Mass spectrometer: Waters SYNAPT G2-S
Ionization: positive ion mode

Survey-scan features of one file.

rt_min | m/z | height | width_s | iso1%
0.22 | 279.090 | 3.0e2 | 3 | -
0.50 | 279.093 | 4.2e2 | 1 | -
0.87 | 98.975 | 3.0e2 | 4 | -
0.98 | 279.094 | 3.9e2 | 2 | -
1.12 | 279.095 | 3.3e2 | 3 | -
1.13 | 273.183 | 3.8e2 | 1 | -
1.22 | 144.102 | 5.8e2 | 3 | -
1.26 | 323.217 | 4.8e2 | 2 | -
1.30 | 162.068 | 3.7e2 | 3 | -
1.46 | 407.240 | 3.7e2 | 2 | -
1.48 | 86.032 | 5.0e2 | 1 | -
1.67 | 279.092 | 3.6e2 | 1 | -
1.73 | 290.163 | 4.7e2 | 4 | 31
1.79 | 279.095 | 3.1e2 | 2 | -
2.01 | 204.122 | 3.4e2 | 2 | -
2.06 | 219.141 | 3.6e2 | 1 | -
2.13 | 86.032 | 4.7e2 | 6 | -
2.13 | 181.048 | 3.6e2 | 6 | -
2.23 | 218.088 | 3.5e2 | 2 | -
2.26 | 60.082 | 3.3e2 | 1 | -
2.57 | 279.093 | 3.6e2 | 1 | -
2.70 | 230.053 | 3.6e2 | 1 | -
2.85 | 263.056 | 3.0e2 | 1 | -
2.97 | 218.138 | 3.0e2 | 6 | -
3.03 | 161.027 | 3.0e2 | 3 | -
3.22 | 279.094 | 3.0e2 | 1 | -
3.29 | 174.113 | 3.0e2 | 3 | -
3.34 | 273.181 | 3.0e2 | 1 | -
3.51 | 273.182 | 3.0e2 | 1 | -
3.59 | 279.094 | 3.3e2 | 2 | -
3.72 | 279.094 | 4.4e2 | 1 | -
3.81 | 279.094 | 3.2e2 | 3 | -
3.92 | 279.093 | 3.3e2 | 6 | -
4.13 | 279.092 | 3.9e2 | 3 | -
4.19 | 273.181 | 3.1e2 | 1 | -
4.20 | 230.054 | 3.1e2 | 2 | -
4.35 | 279.094 | 3.4e2 | 6 | -
4.40 | 273.181 | 3.1e2 | 1 | -
4.52 | 318.193 | 4.3e2 | 1 | -
4.52 | 279.093 | 3.2e2 | 2 | -
